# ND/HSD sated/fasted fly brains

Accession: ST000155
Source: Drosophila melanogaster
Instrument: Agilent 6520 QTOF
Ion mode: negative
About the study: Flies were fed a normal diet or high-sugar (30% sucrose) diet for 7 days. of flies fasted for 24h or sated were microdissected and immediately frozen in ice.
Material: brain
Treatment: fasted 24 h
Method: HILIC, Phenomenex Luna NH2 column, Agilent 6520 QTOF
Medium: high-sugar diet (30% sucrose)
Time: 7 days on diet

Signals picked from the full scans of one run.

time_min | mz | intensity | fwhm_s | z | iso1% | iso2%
6.90 | 116.962 | 1.9e3 | 92 | - | - | -
6.90 | 148.043 | 1.1e3 | 32 | - | - | -
6.90 | 435.082 | 8.9e2 | 24 | - | - | -
6.90 | 325.181 | 6.9e2 | 8 | - | - | -
6.90 | 717.522 | 6.5e2 | 10 | - | - | -
6.91 | 247.046 | 1.7e3 | 17 | - | - | -
6.91 | 343.259 | 1.2e3 | 43 | - | - | -
6.91 | 295.226 | 6.9e2 | 29 | - | - | -
6.93 | 270.879 | 1.3e3 | 16 | - | - | -
6.95 | 98.952 | 9.0e2 | 21 | - | - | -
6.95 | 717.527 | 7.4e2 | 77 | - | - | -
6.95 | 177.041 | 7.3e2 | 23 | - | - | -
6.95 | 297.241 | 6.7e2 | 28 | - | - | -
6.96 | 481.252 | 1.0e3 | 9 | - | - | -
6.98 | 233.044 | 1.2e3 | 91 | - | - | -
7.00 | 132.936 | 1.1e3 | 99 | - | - | -
7.00 | 337.896 | 6.7e2 | 33 | - | - | -
7.00 | 523.058 | 6.7e2 | 57 | - | - | -
7.00 | 380.084 | 6.4e2 | 27 | - | - | -
7.01 | 727.546 | 1.2e3 | 91 | - | - | -
7.01 | 286.911 | 1.1e3 | 49 | - | - | -
7.01 | 727.988 | 6.7e2 | 18 | - | - | -
7.03 | 396.863 | 6.5e2 | 19 | - | - | -
7.03 | 205.157 | 6.4e2 | 13 | - | - | -
7.05 | 285.043 | 8.0e2 | 17 | - | - | -
7.06 | 156.946 | 1.1e3 | 40 | - | - | -
7.08 | 378.089 | 1.3e3 | 36 | - | - | -
7.08 | 281.253 | 9.0e2 | 11 | - | - | -
7.11 | 281.248 | 9.5e2 | 43 | - | - | -
7.15 | 156.949 | 8.1e2 | 8 | - | - | -
7.15 | 203.083 | 7.5e2 | 33 | - | - | -
7.15 | 197.154 | 7.0e2 | 21 | - | - | -
7.16 | 120.039 | 8.5e2 | 39 | - | - | -
7.18 | 270.883 | 8.8e2 | 5 | - | - | -
7.18 | 186.975 | 7.5e2 | 9 | - | - | -
7.21 | 715.513 | 8.0e2 | 33 | - | - | -
7.21 | 241.215 | 6.6e2 | 7 | - | - | -
7.21 | 254.908 | 6.6e2 | 15 | - | - | -
7.23 | 363.090 | 9.8e2 | 18 | - | - | -
7.23 | 435.078 | 6.7e2 | 6 | - | - | -
7.26 | 744.548 | 1.1e3 | 28 | - | - | -
7.26 | 148.044 | 8.8e2 | 7 | - | - | -
7.26 | 177.040 | 6.4e2 | 7 | - | - | -
7.28 | 156.946 | 8.6e2 | 9 | - | - | -
7.30 | 247.047 | 1.5e3 | 14 | - | - | -
7.33 | 176.930 | 8.0e2 | 17 | - | - | -
7.35 | 285.046 | 9.9e2 | 41 | - | - | -
7.35 | 192.904 | 9.5e2 | 22 | - | - | -
7.35 | 179.056 | 6.9e2 | 9 | - | - | -
7.36 | 186.972 | 7.2e2 | 13 | - | - | -
7.40 | 185.154 | 1.9e3 | 28 | - | - | -
7.40 | 210.925 | 1.4e3 | 8 | - | - | -
7.40 | 286.910 | 8.6e2 | 8 | - | - | -
7.40 | 293.175 | 7.5e2 | 7 | - | - | -
7.41 | 115.074 | 1.1e3 | 38 | - | - | -
7.41 | 688.553 | 6.7e2 | 4 | - | - | -
7.41 | 715.521 | 6.4e2 | 11 | - | - | -
7.46 | 286.913 | 9.6e2 | 31 | - | - | -
7.51 | 293.175 | 9.2e2 | 25 | - | - | -
7.51 | 396.864 | 6.4e2 | 11 | - | - | -
7.53 | 247.044 | 1.6e3 | 20 | - | - | -
7.53 | 177.039 | 7.3e2 | 10 | - | - | -
7.56 | 98.952 | 8.3e2 | 55 | - | - | -
7.58 | 285.099 | 1.6e3 | 69 | - | - | -
7.58 | 186.974 | 8.1e2 | 6 | - | - | -
7.58 | 706.993 | 6.8e2 | 14 | - | - | -
7.60 | 194.939 | 2.0e3 | 8 | - | - | -
7.60 | 258.918 | 1.3e3 | 10 | - | - | -
7.60 | 687.545 | 8.9e2 | 7 | - | - | -
7.61 | 1030.023 | 9.7e2 | 10 | - | - | -
7.61 | 1042.039 | 7.6e2 | 19 | - | - | -
7.63 | 194.938 | 1.7e3 | 65 | - | - | -
7.70 | 435.083 | 9.8e2 | 29 | - | - | -
7.71 | 247.046 | 1.5e3 | 11 | - | - | -
7.81 | 744.551 | 1.1e3 | 78 | - | - | -
7.81 | 119.978 | 7.4e2 | 17 | - | - | -
7.81 | 212.072 | 6.5e2 | 38 | - | - | -
7.85 | 859.532 | 1.9e3 | 98 | - | - | -
7.85 | 210.918 | 1.4e3 | 10 | - | - | -
7.86 | 969.001 | 7.8e2 | 64 | - | - | -
7.93 | 120.036 | 7.4e2 | 19 | - | - | -
7.93 | 288.907 | 6.7e2 | 36 | - | - | -
7.98 | 379.085 | 7.1e2 | 17 | - | - | -
8.00 | 186.975 | 8.5e2 | 14 | - | - | -
8.03 | 177.040 | 7.2e2 | 18 | - | - | -
8.05 | 396.862 | 6.8e2 | 12 | - | - | -
8.06 | 286.911 | 1.1e3 | 67 | - | - | -
8.08 | 156.946 | 9.5e2 | 6 | - | - | -
8.08 | 315.255 | 6.7e2 | 11 | - | - | -
8.10 | 249.031 | 9.5e2 | 8 | - | - | -
8.11 | 730.572 | 6.5e2 | 64 | - | - | -
8.15 | 286.913 | 1.0e3 | 10 | - | - | -
8.18 | 206.010 | 1.1e3 | 49 | - | - | -
8.20 | 180.033 | 1.5e3 | 11 | - | - | -
8.20 | 691.975 | 1.2e3 | 36 | - | - | -
8.20 | 193.056 | 8.4e2 | 6 | - | - | -
8.25 | 88.041 | 7.2e2 | 38 | - | - | -
8.28 | 124.991 | 1.6e3 | 11 | - | - | -
8.33 | 134.972 | 7.7e2 | 60 | - | - | -
8.36 | 285.097 | 1.6e3 | 18 | - | - | -
8.36 | 115.076 | 8.9e2 | 36 | - | - | -
8.36 | 138.940 | 7.2e2 | 47 | - | - | -
8.38 | 738.508 | 6.7e2 | 48 | - | - | -
8.40 | 193.053 | 1.3e3 | 59 | - | - | -
8.40 | 171.011 | 1.2e3 | 11 | - | - | -
8.41 | 261.057 | 8.1e2 | 62 | - | - | -
8.43 | 233.042 | 8.7e2 | 11 | - | - | -
8.43 | 176.928 | 7.9e2 | 67 | - | - | -
8.45 | 209.068 | 6.7e2 | 20 | - | - | -
8.46 | 186.976 | 6.4e2 | 7 | - | - | -
8.50 | 435.086 | 9.5e2 | 25 | - | - | -
8.50 | 234.923 | 6.9e2 | 17 | - | - | -
8.51 | 337.216 | 1.1e3 | 9 | - | - | -
8.51 | 396.864 | 7.8e2 | 7 | - | - | -
8.51 | 417.073 | 7.3e2 | 16 | - | - | -
8.53 | 285.099 | 1.6e3 | 90 | - | - | -
8.53 | 258.920 | 1.6e3 | 104 | - | - | -
8.53 | 716.527 | 8.9e2 | 9 | - | - | -
8.53 | 233.926 | 8.8e2 | 21 | - | - | -
8.55 | 687.543 | 8.4e2 | 28 | - | - | -
8.55 | 1016.987 | 6.6e2 | 66 | - | - | -
8.56 | 254.902 | 7.2e2 | 24 | - | - | -
8.58 | 176.045 | 1.5e3 | 9 | - | - | -
8.58 | 135.031 | 8.0e2 | 36 | - | - | -
8.58 | 396.858 | 6.9e2 | 6 | - | - | -
8.64 | 134.972 | 7.6e2 | 28 | - | - | -
8.66 | 176.045 | 1.7e3 | 49 | - | - | -
8.66 | 285.046 | 7.9e2 | 23 | - | - | -
8.66 | 234.919 | 7.3e2 | 12 | - | - | -
8.66 | 261.054 | 7.2e2 | 7 | - | - | -
8.66 | 625.334 | 6.8e2 | 12 | - | - | -
8.68 | 193.055 | 1.4e3 | 17 | - | - | -
8.69 | 292.890 | 1.3e3 | 48 | - | - | -
8.71 | 110.976 | 1.7e3 | 10 | - | - | -
8.73 | 133.991 | 7.7e2 | 9 | - | - | -
8.73 | 858.522 | 7.3e2 | 34 | - | - | -
8.74 | 716.522 | 9.7e2 | 29 | - | - | -
8.76 | 155.947 | 1.3e3 | 41 | - | - | -
8.76 | 156.947 | 1.2e3 | 69 | - | - | -
8.76 | 539.136 | 7.9e2 | 32 | 1 | 56 | -
8.76 | 358.878 | 7.1e2 | 24 | - | - | -
8.76 | 807.989 | 6.6e2 | 44 | - | - | -
8.78 | 249.034 | 1.1e3 | 7 | - | - | -
8.78 | 281.248 | 7.0e2 | 14 | - | - | -
8.78 | 284.265 | 7.0e2 | 17 | - | - | -
8.79 | 396.862 | 6.9e2 | 19 | - | - | -
8.81 | 174.955 | 1.8e3 | 120 | - | - | -
8.81 | 286.910 | 1.2e3 | 24 | - | - | -
8.81 | 233.048 | 9.3e2 | 7 | - | - | -
8.81 | 256.237 | 7.8e2 | 34 | - | - | -
8.83 | 199.168 | 8.3e2 | 8 | - | - | -
8.83 | 138.939 | 7.7e2 | 45 | - | - | -
8.83 | 176.931 | 6.7e2 | 17 | - | - | -
8.83 | 861.538 | 6.5e2 | 9 | - | - | -
8.84 | 254.905 | 1.2e3 | 22 | - | - | -
8.84 | 171.007 | 8.6e2 | 30 | - | - | -
8.86 | 247.045 | 2.0e3 | 68 | - | - | -
8.86 | 173.957 | 2.0e3 | 234 | - | - | -
8.86 | 210.920 | 1.8e3 | 7 | - | - | -
8.86 | 132.936 | 1.0e3 | 58 | - | - | -
8.86 | 186.972 | 7.8e2 | 43 | - | - | -
8.88 | 194.938 | 1.8e3 | 81 | - | - | -
8.88 | 485.297 | 9.1e2 | 12 | - | - | -
8.88 | 234.920 | 6.4e2 | 7 | - | - | -
8.89 | 1030.013 | 1.1e3 | 119 | - | - | -
8.89 | 176.928 | 9.3e2 | 27 | - | - | -
8.89 | 112.984 | 6.4e2 | 33 | - | - | -
8.91 | 233.045 | 1.1e3 | 66 | - | - | -
8.93 | 842.589 | 1.1e3 | 12 | 1 | 47 | -
8.96 | 316.116 | 1.3e3 | 37 | - | - | -
8.96 | 336.897 | 1.1e3 | 17 | - | - | -
8.96 | 120.039 | 8.8e2 | 17 | - | - | -
8.98 | 285.047 | 7.6e2 | 30 | - | - | -
8.99 | 270.881 | 1.3e3 | 64 | - | - | -
8.99 | 210.915 | 1.1e3 | 9 | - | - | -
8.99 | 800.577 | 9.8e2 | 9 | 1 | 46 | -
8.99 | 798.563 | 7.6e2 | 8 | 1 | 54 | -
8.99 | 94.980 | 7.5e2 | 29 | - | - | -
8.99 | 110.975 | 6.5e2 | 12 | - | - | -
9.01 | 61.989 | 1.2e3 | 7 | - | - | -
9.01 | 318.095 | 7.2e2 | 36 | - | - | -
9.01 | 313.932 | 6.5e2 | 10 | - | - | -
9.04 | 352.078 | 6.6e2 | 10 | - | - | -
9.06 | 337.125 | 8.8e2 | 9 | - | - | -
9.08 | 836.539 | 1.4e3 | 9 | 1 | 55 | -
9.08 | 171.005 | 9.0e2 | 6 | - | - | -
9.08 | 617.270 | 7.8e2 | 12 | - | - | -
9.08 | 852.515 | 7.7e2 | 8 | - | - | -
9.09 | 193.055 | 1.2e3 | 33 | - | - | -
9.09 | 834.526 | 8.9e2 | 10 | 1 | 65 | -
9.09 | 838.554 | 8.1e2 | 9 | - | - | -
9.09 | 583.307 | 6.4e2 | 6 | - | - | -
9.13 | 210.919 | 1.3e3 | 10 | - | - | -
9.13 | 242.079 | 9.2e2 | 36 | - | - | -
9.13 | 233.043 | 8.9e2 | 8 | - | - | -
9.19 | 826.499 | 1.6e3 | 12 | 1 | 54 | 37
9.19 | 701.510 | 8.9e2 | 12 | - | - | -
9.19 | 134.973 | 7.9e2 | 17 | - | - | -
9.21 | 997.016 | 9.0e2 | 18 | - | - | -
9.21 | 256.234 | 7.3e2 | 19 | - | - | -
9.24 | 958.972 | 7.5e2 | 17 | - | - | -
9.24 | 846.488 | 7.0e2 | 15 | - | - | -
9.28 | 844.476 | 9.9e2 | 16 | 1 | 49 | -
9.29 | 774.532 | 1.5e3 | 12 | 1 | 58 | -
9.31 | 697.481 | 2.0e3 | 16 | 1 | 41 | -
9.33 | 842.461 | 1.0e3 | 26 | - | - | -
9.34 | 279.232 | 8.0e2 | 13 | - | - | -
9.36 | 235.181 | 1.3e3 | 22 | - | - | -
9.38 | 605.997 | 6.8e2 | 27 | - | - | -
9.39 | 149.986 | 1.5e3 | 27 | - | - | -
9.43 | 821.455 | 1.8e3 | 15 | - | - | -
9.43 | 694.453 | 1.2e3 | 15 | - | - | -
9.43 | 199.170 | 8.5e2 | 52 | - | - | -
9.44 | 285.046 | 7.5e2 | 13 | - | - | -
9.46 | 770.501 | 1.7e3 | 16 | 1 | 42 | -
9.46 | 796.455 | 1.1e3 | 10 | - | - | -
9.48 | 413.208 | 6.7e2 | 21 | - | - | -
9.49 | 838.434 | 1.2e3 | 18 | 1 | 40 | 79
9.49 | 120.039 | 8.3e2 | 22 | - | - | -
9.49 | 768.482 | 8.1e2 | 13 | - | - | -
9.53 | 691.434 | 1.4e3 | 13 | 1 | 56 | -
9.53 | 193.054 | 1.1e3 | 22 | - | - | -
9.53 | 156.949 | 6.9e2 | 7 | - | - | -
9.54 | 184.010 | 1.1e3 | 12 | - | - | -
9.56 | 794.438 | 1.1e3 | 8 | 1 | 65 | -
9.58 | 796.448 | 1.2e3 | 9 | 1 | 50 | -
9.58 | 817.429 | 1.1e3 | 12 | - | - | -
9.58 | 810.516 | 7.1e2 | 13 | - | - | -
9.59 | 115.077 | 1.5e3 | 23 | - | - | -
9.59 | 776.449 | 1.5e3 | 14 | 1 | 53 | -
9.63 | 208.072 | 1.1e3 | 11 | - | - | -
9.64 | 794.445 | 8.4e2 | 6 | - | - | -
9.64 | 177.035 | 6.6e2 | 9 | - | - | -
9.64 | 254.957 | 6.4e2 | 17 | - | - | -
9.66 | 227.201 | 1.7e3 | 37 | - | - | -
9.66 | 958.975 | 8.8e2 | 62 | - | - | -
9.66 | 796.453 | 7.5e2 | 14 | - | - | -
9.68 | 208.069 | 1.2e3 | 69 | - | - | -
9.68 | 155.948 | 7.1e2 | 11 | - | - | -
9.69 | 132.937 | 8.2e2 | 12 | - | - | -
9.69 | 285.047 | 7.3e2 | 10 | - | - | -
9.69 | 310.899 | 6.6e2 | 10 | - | - | -
9.71 | 249.034 | 1.2e3 | 22 | - | - | -
9.71 | 183.012 | 7.6e2 | 8 | - | - | -
9.73 | 810.524 | 7.0e2 | 8 | - | - | -
9.73 | 253.019 | 6.8e2 | 21 | - | - | -
9.74 | 706.466 | 9.0e2 | 11 | - | - | -
9.76 | 156.948 | 1.1e3 | 28 | - | - | -
9.76 | 728.548 | 9.7e2 | 13 | - | - | -
9.78 | 132.935 | 1.2e3 | 17 | - | - | -
9.78 | 336.898 | 1.1e3 | 23 | - | - | -
9.78 | 254.906 | 7.6e2 | 23 | - | - | -
9.79 | 270.879 | 9.3e2 | 22 | - | - | -
9.79 | 997.013 | 8.4e2 | 69 | - | - | -
9.79 | 134.972 | 6.9e2 | 18 | - | - | -
9.81 | 177.039 | 7.0e2 | 16 | - | - | -
9.83 | 292.890 | 1.0e3 | 11 | - | - | -
9.83 | 261.053 | 6.6e2 | 22 | - | - | -
9.84 | 483.116 | 1.0e3 | 34 | - | - | -
9.84 | 192.901 | 8.9e2 | 18 | - | - | -
9.84 | 138.941 | 7.5e2 | 30 | - | - | -
9.86 | 539.137 | 1.7e3 | 29 | - | - | -
9.86 | 161.043 | 6.3e2 | 21 | - | - | -
9.88 | 233.044 | 1.0e3 | 24 | - | - | -
9.88 | 726.543 | 6.6e2 | 35 | 1 | 64 | -
9.89 | 541.136 | 7.5e2 | 31 | - | - | -
9.93 | 132.937 | 7.7e2 | 7 | - | - | -
9.94 | 325.016 | 7.5e2 | 17 | - | - | -
9.96 | 247.045 | 1.7e3 | 8 | - | - | -
9.96 | 249.031 | 1.3e3 | 9 | - | - | -
10.04 | 177.041 | 6.8e2 | 16 | - | - | -
10.06 | 181.964 | 1.1e3 | 10 | - | - | -
10.08 | 628.176 | 1.3e3 | 22 | 1 | 33 | -
10.08 | 807.991 | 6.6e2 | 49 | - | - | -
10.09 | 319.954 | 8.9e2 | 6 | - | - | -
10.11 | 297.970 | 1.3e3 | 15 | - | - | -
10.13 | 193.053 | 1.1e3 | 39 | - | - | -
10.13 | 499.046 | 7.5e2 | 9 | - | - | -
10.14 | 418.001 | 1.6e3 | 11 | - | - | -
10.14 | 543.014 | 6.5e2 | 12 | - | - | -
10.16 | 335.925 | 9.3e2 | 26 | - | - | -
10.18 | 272.006 | 9.5e2 | 18 | - | - | -
10.18 | 521.031 | 8.0e2 | 14 | - | - | -
10.18 | 288.974 | 7.3e2 | 12 | - | - | -
10.19 | 297.973 | 1.3e3 | 29 | - | - | -
10.19 | 785.522 | 1.1e3 | 7 | - | - | -
10.21 | 375.949 | 1.8e3 | 28 | - | - | -
10.21 | 163.999 | 1.8e3 | 22 | - | - | -
10.21 | 181.965 | 1.4e3 | 12 | - | - | -
10.21 | 319.952 | 1.2e3 | 21 | - | - | -
10.21 | 79.957 | 8.3e2 | 17 | - | - | -
10.21 | 433.973 | 7.6e2 | 16 | - | - | -
10.23 | 241.978 | 1.4e3 | 28 | - | - | -
10.24 | 273.001 | 1.1e3 | 18 | - | - | -
10.24 | 177.037 | 8.1e2 | 33 | - | - | -
10.28 | 325.020 | 8.1e2 | 27 | - | - | -
10.28 | 230.983 | 6.3e2 | 12 | - | - | -
10.29 | 891.972 | 1.1e3 | 19 | 2 | 57 | -
10.29 | 376.958 | 7.2e2 | 21 | - | - | -
10.31 | 890.969 | 1.9e3 | 20 | 2 | 75 | -
10.33 | 210.925 | 1.4e3 | 26 | - | - | -
10.33 | 336.901 | 8.6e2 | 19 | - | - | -
10.34 | 193.055 | 9.8e2 | 67 | - | - | -
10.36 | 156.947 | 8.8e2 | 12 | - | - | -
10.36 | 889.960 | 8.3e2 | 21 | 2 | 102 | -
10.39 | 779.461 | 6.7e2 | 9 | - | - | -
10.41 | 877.453 | 1.9e3 | 15 | 2 | 58 | -
10.43 | 199.168 | 7.4e2 | 16 | - | - | -
10.43 | 118.050 | 6.7e2 | 23 | - | - | -
10.44 | 285.046 | 1.0e3 | 11 | - | - | -
10.46 | 875.945 | 1.4e3 | 20 | 2 | 98 | -
10.46 | 176.926 | 7.6e2 | 7 | - | - | -
10.46 | 152.035 | 7.5e2 | 11 | - | - | -
10.48 | 132.936 | 1.4e3 | 68 | - | - | -
10.48 | 171.138 | 1.2e3 | 66 | - | - | -
10.48 | 254.958 | 1.0e3 | 32 | - | - | -
10.48 | 186.973 | 1.0e3 | 8 | - | - | -
10.48 | 726.544 | 6.6e2 | 77 | - | - | -
10.48 | 862.938 | 6.4e2 | 19 | 2 | 96 | -
10.49 | 131.082 | 1.4e3 | 16 | - | - | -
10.49 | 156.949 | 1.2e3 | 37 | - | - | -
10.49 | 174.084 | 1.2e3 | 6 | - | - | -
10.49 | 254.903 | 9.7e2 | 16 | - | - | -
10.49 | 204.914 | 8.2e2 | 32 | - | - | -
10.49 | 1015.990 | 7.9e2 | 7 | - | - | -
10.49 | 235.180 | 6.6e2 | 32 | - | - | -
10.51 | 785.518 | 9.2e2 | 27 | - | - | -
10.53 | 120.037 | 8.0e2 | 11 | - | - | -
10.56 | 310.901 | 8.1e2 | 9 | - | - | -
10.58 | 336.903 | 8.6e2 | 7 | - | - | -
10.58 | 292.059 | 7.5e2 | 25 | - | - | -
10.59 | 135.970 | 6.5e2 | 29 | - | - | -
10.68 | 234.922 | 1.0e3 | 37 | - | - | -
10.68 | 128.037 | 7.9e2 | 20 | - | - | -
10.69 | 183.016 | 1.6e3 | 16 | - | - | -
10.71 | 313.112 | 1.2e3 | 13 | - | - | -
10.71 | 121.029 | 8.3e2 | 62 | - | - | -
10.71 | 319.029 | 6.6e2 | 14 | - | - | -
10.73 | 288.908 | 1.3e3 | 36 | - | - | -
10.73 | 319.023 | 1.0e3 | 18 | - | - | -
10.74 | 233.044 | 1.2e3 | 51 | - | - | -
10.74 | 336.897 | 1.1e3 | 37 | - | - | -
10.74 | 263.037 | 8.9e2 | 20 | - | - | -
10.74 | 203.019 | 8.0e2 | 25 | - | - | -
10.76 | 173.957 | 1.9e3 | 62 | - | - | -
10.79 | 263.034 | 7.3e2 | 9 | - | - | -
10.83 | 993.011 | 8.7e2 | 16 | - | - | -
10.84 | 233.923 | 1.5e3 | 67 | - | - | -
10.84 | 208.071 | 9.0e2 | 10 | - | - | -
10.86 | 227.200 | 1.1e3 | 14 | - | - | -
10.86 | 336.903 | 7.8e2 | 7 | - | - | -
10.86 | 129.090 | 7.3e2 | 26 | - | - | -
10.86 | 152.935 | 6.4e2 | 25 | - | - | -
10.88 | 210.922 | 1.9e3 | 31 | - | - | -
10.88 | 155.946 | 1.5e3 | 57 | - | - | -
10.88 | 728.558 | 8.5e2 | 52 | - | - | -
10.88 | 176.929 | 8.1e2 | 41 | - | - | -
10.89 | 292.891 | 1.8e3 | 55 | - | - | -
10.89 | 270.880 | 1.0e3 | 38 | - | - | -
10.89 | 992.503 | 9.7e2 | 19 | - | - | -
10.89 | 166.018 | 7.6e2 | 11 | - | - | -
10.89 | 994.021 | 7.0e2 | 14 | - | - | -
10.91 | 978.492 | 8.5e2 | 22 | - | - | -
10.93 | 742.537 | 1.0e3 | 97 | 1 | 59 | -
10.94 | 254.902 | 7.6e2 | 13 | - | - | -
10.96 | 978.993 | 1.2e3 | 12 | - | - | -
10.96 | 192.902 | 1.1e3 | 58 | - | - | -
10.96 | 310.899 | 1.1e3 | 51 | - | - | -
10.96 | 325.021 | 9.8e2 | 16 | - | - | -
10.98 | 234.923 | 1.3e3 | 33 | - | - | -
10.99 | 174.954 | 1.9e3 | 109 | - | - | -
10.99 | 235.180 | 6.4e2 | 25 | - | - | -
11.03 | 172.060 | 1.1e3 | 14 | - | - | -
11.11 | 172.061 | 8.0e2 | 9 | - | - | -
11.13 | 1015.983 | 7.1e2 | 60 | - | - | -
11.14 | 254.904 | 8.4e2 | 11 | - | - | -
11.18 | 212.910 | 6.3e2 | 6 | - | - | -
11.19 | 336.896 | 7.2e2 | 12 | - | - | -
11.21 | 208.069 | 8.3e2 | 11 | - | - | -
11.21 | 253.018 | 6.6e2 | 51 | - | - | -
11.23 | 325.018 | 8.4e2 | 12 | - | - | -
11.23 | 156.989 | 6.6e2 | 7 | - | - | -
11.24 | 138.942 | 1.4e3 | 17 | - | - | -
11.24 | 204.911 | 1.2e3 | 19 | - | - | -
11.24 | 171.138 | 1.1e3 | 34 | - | - | -
11.24 | 227.202 | 1.1e3 | 46 | - | - | -
11.24 | 310.896 | 7.6e2 | 9 | - | - | -
11.24 | 997.008 | 7.5e2 | 57 | - | - | -
11.26 | 285.096 | 9.0e2 | 15 | - | - | -
11.28 | 214.916 | 8.1e2 | 11 | - | - | -
11.29 | 199.169 | 8.1e2 | 28 | - | - | -
11.31 | 156.948 | 1.6e3 | 32 | - | - | -
11.31 | 701.190 | 9.0e2 | 30 | - | - | -
11.33 | 204.914 | 1.2e3 | 27 | - | - | -
11.36 | 134.973 | 1.1e3 | 28 | - | - | -
11.38 | 122.967 | 1.7e3 | 15 | - | - | -
11.38 | 156.952 | 1.6e3 | 7 | - | - | -
11.38 | 98.952 | 1.3e3 | 66 | - | - | -
11.38 | 143.107 | 1.1e3 | 36 | - | - | -
11.38 | 294.900 | 8.7e2 | 6 | - | - | -
